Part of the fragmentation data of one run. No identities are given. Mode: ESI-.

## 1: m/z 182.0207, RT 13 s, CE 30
41.9985 3
54.9757 3
112.0407 2
112.9611 100
159.0095 10
182.0210 7

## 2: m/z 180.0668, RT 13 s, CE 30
41.9985 69
42.0408 34
61.9887 100
93.0217 34
122.9968 43
136.0266 47
137.0111 35
137.0354 41
137.0724 65
159.0096 81

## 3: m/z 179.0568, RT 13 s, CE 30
41.9985 56
61.9885 49
66.0099 77
79.9577 33
80.9655 38
93.0208 58
94.0049 62
108.9338 51
136.0265 100
137.0117 62

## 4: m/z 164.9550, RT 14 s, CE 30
41.9985 2
78.9593 2
98.9633 3
121.0294 100
122.0332 3
137.9405 2
149.0094 5
164.9548 26

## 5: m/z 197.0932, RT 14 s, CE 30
61.9884 3
65.0897 2
82.0301 3
84.0454 3
98.0246 5
126.0560 63
127.0599 4
136.0042 3
154.0143 3
154.9476 16
159.0094 5
178.9630 3
178.9836 100
179.9851 8
197.0934 8

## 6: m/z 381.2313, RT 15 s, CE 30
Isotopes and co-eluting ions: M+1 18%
66.0981 2
96.9601 3
202.0788 73
203.0860 36
381.2310 100

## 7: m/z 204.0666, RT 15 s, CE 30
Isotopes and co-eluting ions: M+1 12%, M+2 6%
56.9959 11
61.9885 10
106.9974 3
137.9405 4
161.0188 3
176.0722 9
202.0555 6
202.0788 100
202.1021 7
204.0667 72

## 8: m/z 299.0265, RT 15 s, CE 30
59.0138 7
61.9883 5
80.9651 3
135.9445 3
141.0676 2
150.9888 7
184.0151 7
202.0549 2
202.0788 34
202.1022 2
203.0861 13
208.9764 3
214.0746 7
241.0866 22
241.1186 4
242.0849 2
253.2535 7
266.9641 3
281.0150 3
282.9949 75
283.9953 11
299.0262 100

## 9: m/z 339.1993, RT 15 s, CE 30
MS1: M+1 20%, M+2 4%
61.9883 6
65.0186 2
169.0856 3
201.0696 5
202.0788 100
203.0863 45
299.0264 3

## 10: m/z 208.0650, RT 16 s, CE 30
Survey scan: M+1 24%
56.9710 3
59.9469 3
69.0542 3
79.9575 4
121.0297 4
124.0408 3
138.0189 5
165.0301 4
178.9041 3
180.0785 4
181.0032 4
190.9770 5
202.0788 95
202.1021 5
203.0865 49
208.0648 100

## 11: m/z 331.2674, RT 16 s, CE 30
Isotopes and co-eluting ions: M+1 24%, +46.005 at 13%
61.9884 9
80.9652 3
94.9809 1
155.0842 1
164.0722 1
165.9262 1
174.9306 1
190.0479 1
193.0476 1
202.0788 17
203.0861 9
211.0584 1
221.0304 1
225.0507 1
229.0970 1
251.1049 2
255.0756 8
256.9629 1
273.0858 26
313.2572 6
314.2609 1
331.2678 100

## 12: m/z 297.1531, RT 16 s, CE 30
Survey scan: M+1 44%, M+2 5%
67.9686 2
78.9790 3
135.9455 3
141.9664 2
147.0958 2
201.0699 3
202.0553 5
202.0788 100
203.0861 50
241.0862 9
251.2401 2
297.1528 71

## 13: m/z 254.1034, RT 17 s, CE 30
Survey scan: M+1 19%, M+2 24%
57.9757 4
61.9885 5
82.0301 3
85.0299 8
98.0250 5
112.0418 3
112.0773 3
113.0615 7
126.0558 3
156.0671 9
196.9938 3
202.0788 100
202.1023 5
203.0860 53
210.1151 4
211.0975 3
254.1033 8

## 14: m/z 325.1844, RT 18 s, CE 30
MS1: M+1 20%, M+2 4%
61.9883 5
79.9911 3
182.0537 3
201.0706 4
202.0554 6
202.0788 100
203.0857 48
246.0542 3
312.1950 3

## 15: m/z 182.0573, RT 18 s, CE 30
41.9985 2
54.9756 2
112.0409 2
112.9612 100
138.0196 3
138.0566 3
139.0763 3
159.0092 11

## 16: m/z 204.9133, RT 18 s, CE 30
56.9959 11
61.9884 6
66.0098 3
137.9399 4
139.9385 5
176.0725 10
186.9026 3
202.0788 100
203.0861 46
204.9133 19

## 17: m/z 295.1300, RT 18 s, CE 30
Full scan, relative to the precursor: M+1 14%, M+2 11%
56.9485 2
84.0460 3
85.8915 3
96.9605 4
112.0409 3
126.0560 19
135.9453 3
138.0552 3
197.0931 15
202.0788 100
203.0858 47
209.0919 3
222.1597 3
232.0895 2
236.9481 2
237.1083 4
295.1309 4

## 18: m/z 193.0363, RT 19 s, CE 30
54.0001 19
63.0155 22
78.9595 31
80.9652 96
85.0413 31
110.0365 44
111.0210 27
150.0194 23
157.0020 100
166.0615 27

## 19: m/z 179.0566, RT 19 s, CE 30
41.9985 49
61.9884 58
66.0098 100
80.9654 51
111.0311 55
119.0173 35
134.9134 48
136.0152 40
136.0271 88
137.0110 73

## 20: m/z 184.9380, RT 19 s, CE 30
41.9987 4
97.0660 7
111.0456 5
113.0615 6
114.9583 48
124.0774 3
135.9453 100
136.9481 2
141.0560 2
157.0509 3

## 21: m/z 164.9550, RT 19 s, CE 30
98.9633 5
121.0295 100
122.0333 3
137.9406 2
149.0096 4
164.9549 24

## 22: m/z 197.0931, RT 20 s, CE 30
58.0300 3
70.0298 3
84.0457 4
98.0245 4
126.0560 69
154.9477 17
159.0091 7
178.9836 100
179.0040 4
179.9841 11
197.0935 12

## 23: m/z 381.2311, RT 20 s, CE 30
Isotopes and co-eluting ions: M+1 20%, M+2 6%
61.9883 3
74.9964 1
96.9601 5
126.0561 1
135.9458 1
155.0838 1
202.0788 12
203.0859 6
297.1537 1
325.1826 1
340.2019 2
341.1981 1
381.2316 100

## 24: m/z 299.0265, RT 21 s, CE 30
59.0138 7
61.9883 4
80.9652 3
125.0355 2
137.9407 3
141.0667 2
150.9891 4
157.0508 3
184.0158 5
202.0788 37
203.0864 16
208.9764 3
214.0741 6
241.0865 22
241.1185 4
242.0895 4
253.2536 9
266.9635 4
281.0147 3
282.9951 78
283.9957 11
299.0266 100

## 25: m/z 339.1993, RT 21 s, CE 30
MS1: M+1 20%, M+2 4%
61.9884 5
119.0168 3
133.8534 3
202.0788 100
203.0857 51
262.1393 3
299.0276 4

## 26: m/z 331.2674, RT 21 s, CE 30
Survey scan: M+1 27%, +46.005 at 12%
61.9882 6
74.0476 3
101.8494 2
201.0711 3
202.0788 100
203.0858 45
255.0758 7
273.0864 20
313.2568 6
331.2678 74

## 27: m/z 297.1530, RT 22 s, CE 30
59.0141 3
168.1434 3
182.0331 3
184.0159 3
202.0556 5
202.0788 100
203.0862 50
241.0866 11
297.1531 84

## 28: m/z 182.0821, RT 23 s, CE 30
41.9986 3
54.9757 3
112.0410 2
112.9611 100
138.0561 3
139.0766 3
140.0354 2
159.0100 7
182.0827 2

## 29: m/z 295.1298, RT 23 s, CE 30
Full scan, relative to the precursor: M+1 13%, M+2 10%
113.8553 3
126.0562 14
135.9452 3
197.0934 11
202.0788 100
203.0861 39
237.1089 3

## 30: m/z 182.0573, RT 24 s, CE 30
41.9985 3
54.9757 3
112.9612 100
138.0203 3
138.0562 3
139.0763 2
159.0099 8

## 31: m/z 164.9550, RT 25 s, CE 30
41.9985 2
85.0408 2
98.9633 4
121.0294 100
122.0332 3
137.9410 2
149.0099 4
164.9549 25

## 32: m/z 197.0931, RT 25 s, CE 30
70.0298 3
78.9522 4
98.0251 4
126.0561 71
154.9469 17
159.0095 7
178.9837 100
179.9841 9
197.0934 10

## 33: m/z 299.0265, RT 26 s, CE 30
184.0155 4
201.0693 3
202.0788 100
203.0866 46
237.1273 3
241.0863 9
251.9732 3
253.2558 6
266.9653 4
282.9954 42
283.9965 6
299.0265 52

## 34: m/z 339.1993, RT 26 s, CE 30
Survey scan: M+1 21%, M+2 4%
61.9884 9
62.0487 4
202.0788 100
203.0868 51
299.0254 4

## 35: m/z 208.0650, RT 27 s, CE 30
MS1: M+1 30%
78.9590 4
79.9572 5
80.9650 4
111.0206 3
124.0776 3
143.9052 3
165.0297 3
188.1061 4
202.0788 94
203.0862 41
208.0648 100

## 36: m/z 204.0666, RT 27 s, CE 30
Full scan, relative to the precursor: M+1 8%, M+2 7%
56.9959 9
61.9886 6
72.0943 3
82.0651 3
102.9466 3
137.9407 5
139.9375 3
157.9225 3
176.0723 11
202.0788 100
202.1023 6
204.0666 67

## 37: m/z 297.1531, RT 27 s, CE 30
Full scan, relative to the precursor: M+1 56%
61.9883 3
202.0572 3
202.0788 100
202.1021 6
203.0860 37
224.1260 3
241.0855 12
297.1533 88

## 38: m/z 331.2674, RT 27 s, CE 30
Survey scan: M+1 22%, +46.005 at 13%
61.9885 8
202.0552 7
202.0788 100
203.0863 50
255.0754 8
273.0858 28
313.2562 4
331.2675 89

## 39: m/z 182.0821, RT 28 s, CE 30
41.9986 2
112.9611 100
138.0561 2
139.0776 2
159.0095 7

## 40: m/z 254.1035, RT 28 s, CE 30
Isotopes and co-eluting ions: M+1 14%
57.9758 4
61.9884 4
85.0295 11
112.0409 4
113.0612 4
126.0557 4
156.0672 10
202.0553 6
202.0788 100
203.0857 52
210.1152 3
211.0963 7
254.1025 9

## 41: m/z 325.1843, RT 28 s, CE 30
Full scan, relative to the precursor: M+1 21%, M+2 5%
61.9883 9
80.0864 3
184.0154 3
202.0788 100
202.9781 3
203.0855 42

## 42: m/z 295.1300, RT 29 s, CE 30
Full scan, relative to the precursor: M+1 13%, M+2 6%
80.9556 3
84.0451 3
96.9603 4
112.0404 3
126.0560 19
135.9450 4
197.0935 13
202.0788 100
203.0860 36
274.1104 3

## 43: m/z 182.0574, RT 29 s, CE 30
41.9987 4
54.9758 3
112.9611 100
138.0194 3
138.0564 3
159.0096 10

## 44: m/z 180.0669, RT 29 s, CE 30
41.9985 71
57.0706 60
61.9884 70
66.0097 81
85.9080 52
110.0359 64
136.0272 68
137.0100 70
137.0361 56
137.0725 76
159.0100 100

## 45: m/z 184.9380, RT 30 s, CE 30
41.9985 5
56.9729 3
97.0656 7
112.0399 3
113.0615 4
114.9581 58
124.0773 2
135.9451 100
136.9485 3
157.0506 3

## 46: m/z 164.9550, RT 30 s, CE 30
78.9593 2
98.9633 4
121.0295 100
122.0335 3
137.9407 2
149.0098 4
164.9549 23

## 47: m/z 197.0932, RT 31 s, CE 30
58.0304 4
82.0304 3
126.0562 71
154.9478 11
159.0096 5
166.9157 3
178.9837 100
179.9834 6
197.0933 9

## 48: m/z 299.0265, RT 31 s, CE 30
59.0140 3
135.9465 3
150.9896 4
202.0550 6
202.0788 100
202.9785 4
203.0861 48
228.8882 3
241.0862 10
282.9947 34
283.9964 4
299.0266 49

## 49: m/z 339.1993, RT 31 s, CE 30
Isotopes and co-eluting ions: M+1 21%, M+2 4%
58.0733 3
59.0137 3
61.9884 4
202.0788 100
203.0864 39
322.9982 3

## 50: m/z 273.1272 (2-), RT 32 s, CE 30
96.9600 78
110.0359 2
152.9861 3
192.0087 2
192.0413 2
202.0788 4
203.0859 2
273.1270 100
391.2514 2
393.2659 2
449.2938 46
450.2970 11
451.2955 2

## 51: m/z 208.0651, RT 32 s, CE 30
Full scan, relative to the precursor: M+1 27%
68.9735 4
72.0163 4
78.9596 4
79.9578 5
80.9651 5
110.9348 3
121.0293 4
149.1186 3
165.0319 4
181.0035 4
190.9768 4
201.0726 3
202.0557 8
202.0788 100
202.1020 5
203.0865 55
208.0648 93

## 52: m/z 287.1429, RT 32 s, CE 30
53.0368 2
57.9756 2
61.9883 5
96.9601 100
98.9562 2
137.9405 3
152.9866 4
202.0788 14
203.0856 8
267.0108 8
287.1430 76

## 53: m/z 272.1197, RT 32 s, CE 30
96.9600 100
110.0359 2
152.9860 8
202.0788 18
203.0862 9
272.1184 3

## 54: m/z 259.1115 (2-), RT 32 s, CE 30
84.1477 3
96.9601 100
110.3434 3
135.9455 3
142.9470 3
201.0699 3
202.0788 100
203.0860 56
226.0589 3
259.1110 79
284.6666 3
363.2210 3
419.2828 5
421.2628 48
422.2657 9
505.7386 3

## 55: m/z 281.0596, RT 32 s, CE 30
58.8979 2
77.9878 2
79.9574 20
96.9601 93
98.9558 4
141.8608 2
152.9870 3
202.0552 5
202.0788 84
203.0862 40
241.0806 12
263.0510 2
281.0595 100

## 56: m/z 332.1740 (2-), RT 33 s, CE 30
72.2561 1
80.9650 1
167.7189 1
202.0788 18
203.0858 8
206.0817 1
255.0751 1
261.0870 1
268.0954 2
268.5978 1
273.0854 8
274.0900 1
332.1737 100
470.2035 1

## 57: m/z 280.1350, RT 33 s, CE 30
79.9575 12
80.9653 3
96.9602 93
149.8602 3
152.9863 6
154.9279 3
202.0564 3
202.0788 100
203.0863 52
241.0814 10
280.1351 33

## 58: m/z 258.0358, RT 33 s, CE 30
61.9882 8
79.9575 7
80.9651 3
94.9806 2
96.9601 72
97.0659 2
98.0248 2
100.0037 2
113.0357 2
135.9451 5
152.9862 8
184.9379 2
186.1236 5
202.0554 2
202.0788 29
203.0865 16
211.2062 8
213.1126 4
214.1095 3
226.0546 16
240.0877 10
258.0356 100

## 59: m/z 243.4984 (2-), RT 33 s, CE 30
79.9574 36
95.9524 23
96.9604 5
128.9404 4
135.9457 4
180.0204 18
195.0181 5
199.1166 3
202.0553 6
202.0788 100
203.0861 50
203.5224 4
211.5177 7
243.4985 76
286.0508 4
332.0468 5
360.0414 6
361.0475 9
377.0409 59
378.0441 10
390.0361 8
391.0395 3

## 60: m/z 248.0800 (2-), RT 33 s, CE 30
80.9650 2
166.0622 2
169.9859 1
170.0044 2
170.4884 1
176.9937 5
177.4973 2
184.0016 2
184.0204 1
184.5034 1
184.9911 2
199.0073 1
202.0788 5
203.0859 3
248.0798 100

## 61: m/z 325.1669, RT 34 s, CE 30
183.0147 10
202.0788 100
203.0862 45

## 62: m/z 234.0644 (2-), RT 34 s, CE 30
60.6301 2
69.5171 2
71.2480 2
73.9596 2
79.8553 3
84.1552 2
155.0268 9
168.9877 2
169.9873 3
176.9942 7
202.0555 4
202.0788 80
203.0857 36
234.0641 100
266.0038 3
373.2299 2
404.9291 3

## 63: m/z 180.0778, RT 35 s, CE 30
54.9756 3
112.9610 100
138.0195 10
153.0069 4

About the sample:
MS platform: Thermo Orbitrap Exploris 120
Run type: pooled QC
Run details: material: Tumor cells; chromatography: HILIC; ACQUITY UPLC BEH Amide (150 x 2.1 mm, 1.7 μm)
Title: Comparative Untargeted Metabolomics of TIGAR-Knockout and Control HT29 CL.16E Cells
